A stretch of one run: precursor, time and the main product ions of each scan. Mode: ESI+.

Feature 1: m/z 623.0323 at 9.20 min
<peaks>
> (165.1405) 6
> (207.1548) 6
> (262.2374) 5
> (289.9287) 6
> (290.9157) 4
> (309.2011) 4
> (323.1866) 9
> (325.2010) 7
> (331.9427) 11
> (339.1827) 6
> (341.1989) 12
> (351.9504) 8
> (353.9484) 4
> (373.9557) 5
> (393.9621) 20
> (413.9701) 12
> (415.9650) 11
> (455.9816) 19
> (457.9779) 6
> (475.9898) 19
> (477.9855) 32
> (478.9793) 4
> (540.0035) 87
> (541.0068) 8
> (558.0154) 31
> (559.0156) 4
> (621.4100) 4
> (623.0312) 100
</peaks>

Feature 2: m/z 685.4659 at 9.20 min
<peaks>
> (108.0170) 1
> (169.9719) 1
> (187.0899) 1
> (213.1088) 1
> (231.1210) 1
> (297.1733) 1
> (315.1825) 1
> (325.2018) 1
> (329.1999) 1
> (343.1795) 1
> (369.1947) 16
> (370.1992) 4
> (383.2097) 1
> (387.2051) 2
> (399.2087) 1
> (429.2185) 8
> (430.2211) 3
> (430.2915) 1
> (625.4448) 5
> (626.4468) 3
> (627.4493) 1
> (682.5009) 1
> (682.5939) 1
> (683.4388) 1
> (683.4781) 1
> (685.4659) 100
</peaks>

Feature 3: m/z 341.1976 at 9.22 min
<peaks>
> (95.0517) 3
> (117.0414) 5
> (137.0672) 3
> (154.9752) 2
> (159.0924) 2
> (173.1097) 5
> (197.0522) 2
> (217.1057) 3
> (298.2552) 3
> (323.1910) 3
> (339.1835) 12
> (341.1982) 100
</peaks>

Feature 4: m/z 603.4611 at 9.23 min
<peaks>
> (169.0780) 35
> (171.0945) 26
> (185.0742) 20
> (185.1114) 14
> (187.0910) 16
> (195.0959) 47
> (197.0757) 77
> (213.1080) 85
> (214.1116) 13
> (223.0944) 21
> (229.1041) 14
> (231.1207) 20
> (237.1464) 27
> (245.1377) 19
> (251.1638) 14
> (253.1431) 27
> (261.1474) 14
> (269.1753) 16
> (279.1605) 75
> (280.1640) 17
> (297.1722) 91
> (298.1754) 17
> (311.1882) 47
> (315.1858) 16
> (329.2000) 100
> (330.2028) 22
> (347.2114) 26
> (601.4475) 20
</peaks>

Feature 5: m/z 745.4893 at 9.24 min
<peaks>
> (184.0515) 100
> (185.0555) 6
> (239.2188) 2
> (437.1099) 2
> (469.1183) 2
> (489.2406) 4
> (497.3051) 11
> (498.3107) 4
> (685.4669) 19
> (686.4697) 8
> (687.4778) 4
> (742.5746) 7
> (743.5311) 3
> (743.5817) 4
> (745.4902) 81
</peaks>

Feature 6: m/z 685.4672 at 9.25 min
<peaks>
> (85.0317) 1
> (137.0698) 1
> (169.0780) 1
> (187.0900) 1
> (189.1056) 1
> (213.1091) 1
> (231.1206) 1
> (297.1726) 1
> (315.1839) 1
> (329.2005) 2
> (343.1787) 1
> (369.1949) 23
> (370.1984) 6
> (371.2029) 1
> (387.2064) 3
> (388.2115) 1
> (429.2186) 11
> (430.2218) 2
> (625.4436) 6
> (626.4479) 2
> (627.4500) 1
> (685.4667) 100
</peaks>

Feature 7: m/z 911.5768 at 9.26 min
<peaks>
> (104.0764) 1
> (313.2620) 1
> (314.2638) 1
> (515.2586) 1
> (518.3444) 1
> (527.2970) 1
> (655.3324) 2
> (656.3342) 1
> (659.3625) 6
> (660.3664) 2
> (749.5225) 1
> (911.5766) 100
</peaks>

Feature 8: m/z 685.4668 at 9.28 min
<peaks>
> (137.0694) 1
> (187.0904) 1
> (213.1080) 1
> (231.1217) 1
> (279.1592) 1
> (297.1718) 1
> (329.2008) 1
> (343.1763) 1
> (369.1952) 20
> (370.1986) 5
> (371.2031) 1
> (387.2063) 2
> (388.2116) 1
> (429.2186) 9
> (430.2224) 2
> (625.4456) 6
> (626.4467) 2
> (627.4524) 1
> (685.4667) 100
</peaks>

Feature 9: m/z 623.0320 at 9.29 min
<peaks>
> (289.9298) 5
> (290.9144) 5
> (323.1873) 7
> (325.2023) 6
> (331.9429) 9
> (339.1827) 7
> (341.1977) 6
> (351.9502) 7
> (393.9631) 19
> (413.9720) 10
> (415.9666) 10
> (455.9821) 19
> (457.9782) 6
> (475.9895) 20
> (477.9848) 34
> (540.0038) 91
> (541.0081) 10
> (558.0160) 32
> (623.0320) 100
</peaks>

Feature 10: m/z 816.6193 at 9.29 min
<peaks>
> (104.0765) 35
> (126.0641) 18
> (132.0749) 18
> (138.0650) 59
> (146.9563) 29
> (156.0778) 23
> (184.0517) 46
> (257.2115) 17
> (273.2062) 22
> (274.2366) 18
> (275.2233) 17
> (278.2338) 14
> (290.2339) 42
> (292.2499) 19
> (308.2470) 24
> (328.3096) 58
> (492.4021) 13
> (602.5500) 19
> (618.5484) 21
> (619.5538) 17
> (635.5389) 40
> (636.5515) 42
> (637.5573) 13
> (759.5336) 100
> (760.5363) 42
> (798.5945) 50
> (799.6033) 23
> (814.5893) 46
</peaks>

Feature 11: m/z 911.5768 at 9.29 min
<peaks>
> (104.0772) 10
> (184.0506) 8
> (219.1576) 6
> (259.1543) 22
> (415.1678) 63
> (471.2335) 52
> (518.3420) 9
> (527.2980) 57
> (536.3566) 4
> (563.2239) 17
> (581.2385) 15
> (583.3586) 3
> (611.4268) 4
> (619.2892) 14
> (637.3005) 6
> (639.4244) 3
> (659.3572) 5
> (660.3675) 4
> (675.3556) 15
> (693.3690) 6
> (731.4196) 12
> (775.5547) 3
> (907.7880) 3
> (908.6550) 3
> (909.5948) 6
> (909.6962) 4
> (909.7913) 4
> (911.5774) 100
</peaks>

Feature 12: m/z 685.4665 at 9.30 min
<peaks>
> (108.0174) 1
> (137.0706) 1
> (171.0944) 1
> (213.1087) 1
> (231.1219) 1
> (297.1718) 1
> (308.1353) 1
> (329.1993) 1
> (347.2094) 1
> (350.2954) 4
> (369.1952) 19
> (370.1976) 4
> (371.2073) 1
> (383.2099) 1
> (387.2061) 3
> (399.2039) 1
> (414.2974) 1
> (429.2182) 15
> (430.2203) 4
> (431.2290) 1
> (516.3309) 1
> (625.4434) 5
> (626.4462) 2
> (627.4529) 1
> (628.4546) 2
> (682.5073) 2
> (683.5006) 3
> (685.4660) 100
</peaks>

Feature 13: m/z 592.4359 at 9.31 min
<peaks>
> (107.0544) 3
> (109.0729) 3
> (119.0576) 2
> (135.0913) 2
> (145.0750) 2
> (151.0862) 2
> (176.0811) 2
> (177.0909) 3
> (190.1019) 2
> (272.1845) 26
> (273.1875) 6
> (274.1991) 7
> (290.1971) 3
> (336.1864) 34
> (337.1850) 6
> (338.1873) 2
> (339.1828) 15
> (340.1884) 3
> (341.1979) 5
> (457.3932) 2
> (514.4235) 2
> (528.4367) 67
> (529.4406) 27
> (530.4409) 3
> (589.4626) 6
> (590.4355) 3
> (590.4570) 3
> (592.4369) 100
</peaks>

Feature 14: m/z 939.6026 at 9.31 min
<peaks>
> (132.0733) 1
> (151.0869) 1
> (181.0609) 1
> (184.0522) 1
> (341.1970) 1
> (341.2950) 1
> (355.1764) 1
> (518.4847) 1
> (527.2997) 1
> (605.3901) 2
> (606.4128) 1
> (625.4382) 1
> (638.2971) 1
> (640.4098) 1
> (645.2295) 2
> (659.3558) 1
> (661.2285) 2
> (681.5826) 3
> (682.5861) 3
> (685.6224) 1
> (774.5464) 6
> (775.5548) 4
> (776.5656) 1
> (936.6310) 2
> (937.5944) 13
> (937.7081) 1
> (937.7549) 1
> (939.6027) 100
</peaks>

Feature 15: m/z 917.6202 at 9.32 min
<peaks>
> (184.0513) 11
> (305.9662) 37
> (415.1691) 100
> (416.1728) 17
> (471.2349) 91
> (472.2368) 29
> (518.3435) 11
> (527.3000) 86
> (528.3021) 31
> (563.2256) 30
> (581.2351) 30
> (607.2554) 10
> (619.2954) 11
> (625.2216) 82
> (626.2270) 26
> (627.2170) 10
> (637.3011) 23
> (642.2269) 10
> (643.2349) 34
> (675.3499) 23
> (693.3621) 10
> (731.4188) 11
> (732.4167) 10
> (774.5554) 31
> (775.5549) 12
> (913.5831) 12
> (914.6218) 19
> (915.6255) 21
</peaks>

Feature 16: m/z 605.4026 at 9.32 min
<peaks>
> (133.0377) 1
> (159.0939) 1
> (161.0359) 4
> (171.0964) 2
> (179.0483) 4
> (189.0338) 2
> (197.0729) 2
> (207.0460) 11
> (213.1071) 1
> (225.0576) 34
> (226.0612) 4
> (281.1241) 2
> (321.1179) 3
> (323.1888) 6
> (325.2009) 1
> (353.1631) 5
> (381.1415) 1
> (433.2500) 12
> (434.2526) 3
> (463.2779) 2
> (490.3099) 2
> (493.2728) 11
> (494.2772) 3
> (545.3801) 22
> (546.3830) 8
> (602.4393) 7
> (603.4452) 7
> (605.4023) 100
</peaks>

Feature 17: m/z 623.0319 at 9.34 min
<peaks>
> (289.9289) 4
> (290.9112) 4
> (323.1857) 6
> (325.2017) 5
> (331.9408) 7
> (339.1822) 4
> (341.1987) 8
> (351.9502) 6
> (353.9470) 4
> (355.1795) 4
> (393.9613) 18
> (413.9677) 11
> (415.9659) 9
> (455.9823) 12
> (457.9841) 5
> (475.9890) 15
> (477.9852) 31
> (540.0038) 83
> (541.0070) 9
> (558.0157) 25
> (621.4024) 5
> (621.4367) 4
> (623.0316) 100
</peaks>

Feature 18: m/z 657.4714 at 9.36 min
<peaks>
> (151.0507) 6
> (276.2537) 15
> (280.2480) 5
> (323.1864) 10
> (334.2998) 13
> (339.1825) 5
> (341.1987) 80
> (342.2024) 18
> (356.1856) 5
> (356.3435) 11
> (357.1933) 4
> (375.2392) 5
> (399.2070) 4
> (500.4742) 5
> (514.4952) 22
> (515.5000) 7
> (518.4901) 5
> (532.5066) 24
> (533.5132) 10
> (534.4865) 4
> (595.4299) 5
> (597.4484) 100
> (598.4501) 42
> (599.4585) 10
> (654.4437) 8
> (654.5673) 6
> (655.4550) 28
> (657.4716) 46
</peaks>

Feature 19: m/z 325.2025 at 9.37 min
<peaks>
> (95.0556) 4
> (135.0903) 5
> (137.0653) 4
> (152.0878) 4
> (238.0936) 4
> (261.8816) 4
> (282.3027) 10
> (323.1020) 4
> (323.1839) 33
> (325.2035) 100
</peaks>

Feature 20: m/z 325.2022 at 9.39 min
<peaks>
> (85.0678) 4
> (97.0696) 7
> (116.9392) 4
> (126.0022) 7
> (166.9710) 5
> (234.8903) 6
> (253.1265) 4
> (257.0888) 4
> (257.2462) 4
> (279.0784) 10
> (282.3015) 12
> (283.3043) 8
> (323.1859) 30
> (325.2015) 100
</peaks>

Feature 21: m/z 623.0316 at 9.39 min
<peaks>
> (269.9229) 4
> (289.9299) 5
> (323.1861) 6
> (325.2014) 4
> (331.9450) 9
> (339.1818) 5
> (341.1979) 8
> (351.9497) 6
> (393.9626) 16
> (395.9607) 4
> (413.9711) 12
> (415.9651) 11
> (455.9824) 15
> (457.9775) 6
> (475.9891) 18
> (477.9848) 32
> (540.0037) 82
> (541.0072) 8
> (558.0150) 28
> (621.4522) 5
> (623.0316) 100
</peaks>

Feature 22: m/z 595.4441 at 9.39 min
<peaks>
> (81.0350) 1
> (107.0531) 1
> (123.0895) 1
> (131.0594) 1
> (135.0890) 1
> (137.0331) 1
> (145.0748) 1
> (159.0917) 1
> (272.1842) 1
> (287.1555) 1
> (309.1713) 1
> (313.1861) 4
> (323.1864) 1
> (337.1684) 3
> (338.1706) 1
> (339.1825) 17
> (340.1862) 4
> (341.1993) 11
> (342.2023) 2
> (343.2138) 5
> (344.2510) 1
> (528.4337) 2
> (592.4355) 5
> (592.6788) 2
> (593.3417) 1
> (593.4179) 20
> (593.6770) 1
> (595.4467) 100
</peaks>

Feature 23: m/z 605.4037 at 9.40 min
<peaks>
> (107.0562) 5
> (121.0720) 6
> (145.0758) 5
> (159.0923) 8
> (171.0952) 7
> (173.1099) 5
> (199.1274) 4
> (207.0457) 5
> (211.1328) 5
> (225.0570) 19
> (226.0625) 4
> (275.1515) 6
> (301.2024) 6
> (323.1872) 24
> (324.1916) 7
> (325.2030) 4
> (353.1634) 12
> (353.1991) 37
> (354.2029) 9
> (378.1798) 4
> (433.2527) 4
> (490.3113) 20
> (491.3143) 4
> (493.2772) 12
> (545.3820) 8
> (602.4391) 100
> (603.4436) 58
> (605.4029) 78
</peaks>

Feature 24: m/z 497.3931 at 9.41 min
<peaks>
> (181.0284) 1
> (253.0249) 1
> (309.0934) 1
> (310.0928) 1
> (365.1572) 1
> (495.2465) 1
> (495.5656) 1
> (497.3922) 100
</peaks>

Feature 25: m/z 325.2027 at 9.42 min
<peaks>
> (67.0173) 4
> (75.0671) 4
> (93.0360) 4
> (95.0541) 4
> (105.0371) 3
> (123.0507) 3
> (137.1045) 4
> (159.0925) 4
> (209.0565) 4
> (215.0927) 4
> (215.8727) 6
> (258.1298) 4
> (282.3007) 16
> (323.1311) 6
> (323.1871) 18
> (325.2031) 100
</peaks>

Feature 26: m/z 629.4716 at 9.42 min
<peaks>
> (138.0642) 3
> (311.2096) 2
> (323.1860) 8
> (324.1928) 3
> (325.2021) 21
> (326.2044) 3
> (327.2175) 10
> (328.2218) 2
> (339.1844) 2
> (341.1992) 5
> (342.2022) 2
> (343.2148) 7
> (357.1932) 3
> (371.2107) 5
> (373.1865) 2
> (373.2266) 21
> (374.2272) 6
> (626.4294) 13
> (626.5338) 9
> (627.4402) 100
> (627.5396) 5
> (629.4673) 69
</peaks>

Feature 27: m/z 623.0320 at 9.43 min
<peaks>
> (269.9222) 4
> (289.9301) 7
> (290.9141) 5
> (323.1854) 5
> (325.2031) 5
> (331.9432) 9
> (339.1831) 7
> (341.1982) 9
> (351.9509) 5
> (353.9468) 4
> (371.2111) 4
> (373.9572) 4
> (393.9630) 18
> (395.9585) 4
> (413.9698) 10
> (415.9660) 14
> (455.9821) 16
> (457.9803) 5
> (475.9899) 18
> (477.9849) 32
> (540.0044) 86
> (541.0054) 11
> (558.0146) 27
> (623.0316) 100
</peaks>

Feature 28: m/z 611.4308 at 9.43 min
<peaks>
> (84.9948) 4
> (147.0912) 2
> (161.1085) 1
> (195.1526) 2
> (285.1319) 1
> (297.1933) 6
> (298.1983) 1
> (323.1869) 7
> (324.1925) 3
> (325.2016) 5
> (326.2078) 2
> (339.1833) 2
> (341.2007) 1
> (352.1805) 2
> (353.1624) 6
> (354.1667) 1
> (355.1786) 28
> (356.1824) 7
> (357.1934) 6
> (358.1971) 1
> (359.2140) 3
> (595.4308) 1
> (608.4311) 7
> (608.5364) 2
> (608.6722) 2
> (609.4250) 25
> (609.4971) 2
> (611.4297) 100
</peaks>

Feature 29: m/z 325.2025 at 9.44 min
<peaks>
> (115.9341) 9
> (119.0576) 4
> (121.0715) 6
> (145.0742) 4
> (163.0902) 4
> (202.8422) 4
> (205.0614) 5
> (228.8790) 8
> (243.8667) 5
> (264.2554) 5
> (282.3026) 11
> (283.3086) 7
> (323.1352) 6
> (323.1851) 35
> (325.2024) 100
</peaks>

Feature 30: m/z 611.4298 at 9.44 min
<peaks>
> (84.9945) 3
> (121.0727) 1
> (133.0736) 1
> (177.1401) 1
> (195.1549) 1
> (297.1930) 5
> (298.1956) 1
> (323.1854) 7
> (324.1910) 2
> (325.2024) 3
> (326.2096) 1
> (339.1793) 1
> (341.1954) 2
> (352.1826) 5
> (353.1636) 8
> (354.1722) 1
> (355.1779) 26
> (356.1819) 6
> (357.1947) 4
> (358.1946) 2
> (359.2115) 3
> (471.3741) 1
> (595.4386) 1
> (608.4294) 7
> (608.5356) 1
> (608.6694) 1
> (609.4264) 22
> (611.4285) 100
</peaks>

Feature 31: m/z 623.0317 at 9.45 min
<peaks>
> (289.9313) 5
> (323.1852) 6
> (325.2040) 5
> (331.9427) 9
> (339.1814) 4
> (341.1977) 6
> (351.9487) 7
> (353.9456) 3
> (371.2098) 4
> (393.9628) 16
> (413.9704) 11
> (415.9654) 7
> (455.9809) 16
> (457.9796) 4
> (475.9878) 14
> (477.9848) 30
> (478.9820) 4
> (540.0040) 75
> (541.0056) 9
> (558.0148) 25
> (621.4526) 5
> (623.0314) 100
</peaks>

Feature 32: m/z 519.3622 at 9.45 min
<peaks>
> (81.0347) 1
> (83.0491) 1
> (93.0359) 1
> (95.0534) 1
> (121.0738) 1
> (135.0896) 1
> (147.0904) 1
> (165.0674) 1
> (224.1859) 1
> (237.1263) 2
> (253.0291) 1
> (267.1959) 1
> (280.2505) 1
> (295.1011) 3
> (365.1555) 1
> (407.2328) 22
> (408.2356) 5
> (409.2412) 1
> (463.3013) 1
> (500.4839) 2
> (501.4788) 3
> (516.3712) 1
> (516.4118) 1
> (516.4691) 1
> (517.3845) 22
> (519.3615) 100
</peaks>

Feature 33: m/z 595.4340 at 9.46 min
<peaks>
> (105.0396) 1
> (121.0736) 1
> (123.0885) 1
> (133.0757) 1
> (147.0920) 1
> (159.0539) 1
> (159.0931) 1
> (161.0710) 1
> (303.2234) 1
> (304.2195) 1
> (318.2368) 1
> (319.2184) 1
> (323.1899) 1
> (325.1986) 1
> (337.1656) 10
> (338.1712) 3
> (339.1830) 29
> (340.1865) 6
> (341.1980) 15
> (342.1999) 2
> (343.2152) 6
> (577.4208) 1
> (592.4355) 2
> (592.5051) 1
> (592.6749) 1
> (593.4170) 29
> (593.4911) 3
> (595.4324) 100
</peaks>

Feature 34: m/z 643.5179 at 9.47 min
<peaks>
> (81.0362) 3
> (95.0538) 4
> (97.0698) 3
> (119.0568) 4
> (126.0030) 3
> (245.2120) 4
> (256.2483) 5
> (262.2379) 67
> (263.2408) 15
> (264.2511) 6
> (280.2504) 26
> (281.2535) 4
> (325.2032) 4
> (334.2998) 5
> (339.1833) 4
> (341.1992) 8
> (355.2153) 8
> (500.4794) 100
> (501.4828) 38
> (502.4932) 12
> (518.4902) 96
> (519.4933) 37
> (520.5013) 15
> (583.4325) 9
> (625.5083) 4
> (640.4468) 11
> (640.9437) 6
> (641.4470) 13
</peaks>

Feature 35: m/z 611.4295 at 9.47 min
<peaks>
> (84.9945) 3
> (107.0577) 1
> (123.0883) 1
> (135.0898) 1
> (177.1408) 1
> (195.1547) 1
> (257.2342) 1
> (297.1932) 3
> (323.1877) 7
> (324.1926) 3
> (325.2028) 7
> (326.2057) 2
> (337.1672) 1
> (339.1835) 2
> (341.2011) 1
> (352.1828) 2
> (353.1618) 7
> (354.1687) 2
> (355.1783) 31
> (356.1822) 7
> (357.1938) 7
> (358.1961) 1
> (359.2147) 2
> (608.4307) 4
> (608.5375) 1
> (608.6677) 1
> (609.4252) 39
> (611.4304) 100
</peaks>

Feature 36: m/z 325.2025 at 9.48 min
<peaks>
> (96.9740) 2
> (105.0371) 5
> (107.0564) 4
> (124.0858) 3
> (145.0771) 3
> (195.0701) 2
> (208.1852) 3
> (282.3022) 7
> (323.1381) 2
> (323.1815) 17
> (325.2015) 100
</peaks>

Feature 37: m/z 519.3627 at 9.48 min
<peaks>
> (237.1296) 5
> (238.1313) 2
> (280.2489) 2
> (295.1012) 2
> (407.2331) 21
> (408.2367) 7
> (409.2393) 2
> (475.3322) 2
> (500.4789) 2
> (517.3828) 93
> (519.3624) 100
</peaks>

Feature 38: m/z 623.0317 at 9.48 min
<peaks>
> (289.9301) 4
> (323.1876) 5
> (325.2017) 6
> (331.9411) 8
> (341.1981) 6
> (351.9484) 6
> (393.9620) 14
> (413.9686) 10
> (415.9635) 8
> (455.9818) 15
> (475.9892) 15
> (477.9852) 31
> (540.0040) 85
> (541.0075) 8
> (558.0152) 26
> (621.4462) 4
> (623.0309) 100
</peaks>

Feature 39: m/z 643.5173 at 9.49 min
<peaks>
> (109.0708) 4
> (119.0568) 4
> (245.2092) 4
> (262.2373) 74
> (263.2409) 11
> (264.2523) 6
> (280.2500) 31
> (281.2519) 6
> (325.2014) 4
> (334.3022) 5
> (339.1804) 5
> (341.1987) 9
> (353.1997) 4
> (355.2144) 37
> (356.2194) 9
> (500.4795) 100
> (501.4822) 43
> (502.4911) 14
> (518.4899) 91
> (519.4933) 35
> (520.5018) 16
> (521.5081) 4
> (583.4318) 42
> (584.4341) 15
> (625.5010) 4
> (640.4509) 11
> (640.9461) 4
> (641.4408) 15
</peaks>

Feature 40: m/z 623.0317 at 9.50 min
<peaks>
> (289.9312) 5
> (311.9362) 4
> (323.1875) 5
> (325.2024) 4
> (331.9436) 9
> (341.1978) 4
> (351.9514) 6
> (355.1783) 4
> (393.9621) 17
> (413.9686) 11
> (415.9667) 9
> (455.9827) 13
> (457.9782) 5
> (475.9895) 19
> (477.9852) 28
> (478.9846) 4
> (540.0048) 79
> (541.0091) 8
> (558.0150) 23
> (621.4476) 4
> (623.0326) 100
</peaks>

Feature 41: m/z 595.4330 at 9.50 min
<peaks>
> (133.0741) 2
> (149.0696) 2
> (193.0643) 4
> (211.0802) 2
> (318.2385) 2
> (319.2131) 2
> (323.1909) 2
> (325.2009) 2
> (337.1670) 78
> (338.1698) 18
> (339.1814) 26
> (340.1855) 7
> (341.1975) 24
> (342.2025) 5
> (343.2142) 11
> (593.4174) 46
> (593.4881) 5
> (593.6819) 2
> (595.4328) 100
</peaks>

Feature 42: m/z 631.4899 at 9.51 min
<peaks>
> (119.0564) 4
> (121.0725) 4
> (133.0753) 5
> (147.0912) 3
> (151.0510) 8
> (157.0766) 4
> (168.0783) 3
> (173.1088) 3
> (253.1795) 6
> (299.1885) 8
> (323.1870) 5
> (324.1877) 5
> (325.2044) 24
> (326.2084) 8
> (327.2164) 9
> (341.2001) 3
> (343.2126) 9
> (353.1977) 65
> (354.2041) 18
> (357.1998) 4
> (371.2116) 3
> (373.2256) 15
> (374.2293) 4
> (375.2411) 10
> (376.2489) 3
> (628.4440) 91
> (628.6144) 4
> (629.4546) 100
</peaks>

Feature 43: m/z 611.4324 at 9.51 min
<peaks>
> (84.9947) 5
> (133.0741) 2
> (195.1539) 2
> (297.1941) 5
> (321.1694) 2
> (323.1871) 7
> (324.1870) 2
> (325.2042) 9
> (326.2082) 2
> (339.1832) 3
> (340.1862) 2
> (353.1622) 6
> (355.1782) 48
> (356.1821) 8
> (357.1938) 8
> (357.2263) 4
> (359.2111) 4
> (373.2270) 2
> (464.2806) 2
> (502.3121) 8
> (503.3116) 2
> (551.4000) 2
> (595.4322) 2
> (608.4347) 11
> (608.5436) 3
> (608.6713) 2
> (609.4313) 32
> (611.4310) 100
</peaks>

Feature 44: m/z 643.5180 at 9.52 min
<peaks>
> (97.0698) 4
> (133.0735) 4
> (245.2087) 4
> (256.2477) 4
> (262.2380) 67
> (263.2402) 14
> (264.2534) 9
> (280.2494) 27
> (281.2522) 5
> (325.2031) 7
> (334.2987) 6
> (339.1823) 9
> (341.1978) 13
> (353.1996) 5
> (355.2144) 8
> (357.1926) 5
> (385.1899) 6
> (500.4785) 100
> (501.4810) 42
> (502.4927) 16
> (503.4979) 5
> (518.4899) 94
> (519.4938) 35
> (520.5033) 16
> (583.4310) 9
> (625.5070) 6
> (640.4575) 8
> (641.4493) 16
</peaks>

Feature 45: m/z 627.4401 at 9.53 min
<peaks>
> (84.9946) 1
> (201.1059) 1
> (253.1785) 2
> (299.1848) 3
> (321.1693) 2
> (323.1865) 8
> (325.2021) 9
> (326.2044) 2
> (327.2166) 3
> (339.1811) 3
> (341.1984) 6
> (342.1989) 2
> (343.2159) 4
> (353.1992) 25
> (354.2030) 7
> (355.1785) 1
> (357.1934) 2
> (359.2073) 2
> (369.1930) 4
> (371.2099) 8
> (372.2127) 2
> (373.2243) 6
> (624.0355) 8
> (624.4136) 3
> (624.5226) 7
> (625.0345) 2
> (625.4288) 28
> (627.4401) 100
</peaks>

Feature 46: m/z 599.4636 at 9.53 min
<peaks>
> (339.1805) 4
> (340.1859) 6
> (341.1985) 35
> (342.2010) 6
> (343.2130) 15
> (344.2187) 5
> (345.2336) 4
> (596.4366) 28
> (597.4473) 100
> (599.4626) 100
</peaks>

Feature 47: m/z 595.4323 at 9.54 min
<peaks>
> (337.1670) 100
> (338.1703) 21
> (339.1819) 22
> (340.1864) 6
> (341.1985) 27
> (342.2036) 4
> (343.2152) 6
> (593.4156) 59
> (593.4874) 4
> (595.4322) 81
</peaks>

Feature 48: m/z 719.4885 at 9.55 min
<peaks>
> (151.0488) 4
> (168.0796) 2
> (184.0518) 41
> (185.0556) 3
> (289.2034) 2
> (304.1778) 2
> (315.2195) 4
> (327.2204) 2
> (355.2151) 100
> (356.2183) 25
> (357.2194) 3
> (416.2710) 7
> (417.2719) 2
> (434.2841) 3
> (659.4652) 80
> (660.4698) 40
> (661.4733) 9
> (662.4774) 2
> (716.5439) 4
> (717.5219) 4
> (719.4886) 43
</peaks>

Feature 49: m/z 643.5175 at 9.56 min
<peaks>
> (126.0039) 3
> (245.2085) 5
> (256.2487) 4
> (262.2377) 68
> (263.2417) 14
> (264.2540) 12
> (280.2502) 27
> (281.2542) 4
> (325.2045) 7
> (334.3017) 5
> (339.1804) 5
> (341.1987) 9
> (343.2136) 4
> (385.2282) 4
> (500.4791) 96
> (501.4830) 35
> (502.4936) 22
> (503.4986) 6
> (518.4904) 100
> (519.4943) 39
> (520.5038) 21
> (521.5060) 6
> (581.4537) 6
> (625.5097) 4
> (627.4522) 5
> (640.4620) 9
> (641.4397) 17
> (641.4718) 21
</peaks>

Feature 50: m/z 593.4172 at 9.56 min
<peaks>
> (337.1668) 100
> (338.1698) 22
> (339.1819) 16
> (340.1847) 3
> (341.1967) 8
> (591.4042) 4
> (591.4296) 4
> (593.4160) 56
</peaks>

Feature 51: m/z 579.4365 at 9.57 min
<peaks>
> (93.0396) 2
> (107.0545) 3
> (121.0718) 3
> (133.0741) 3
> (145.0755) 2
> (147.0932) 2
> (185.1110) 2
> (293.1949) 8
> (295.2121) 2
> (323.1870) 14
> (324.1952) 3
> (325.1666) 6
> (325.2038) 8
> (326.2075) 2
> (327.1817) 19
> (576.4114) 5
> (576.4627) 4
> (577.4221) 100
> (579.4348) 67
</peaks>

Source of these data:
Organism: Sarcophyton glaucum
Mass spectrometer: maXis
Run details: extract: dichloromethane-methanol (1:1); method: C18 reverse phase, ESI positive, maXis; latitude and longitude as deposited: 7.27 N, 134.53 E; strain: S. glaucum clade F; setting: Short Drop-Off; material: soft coral crude extract
Study: Sarcophyton coral samples from Palau
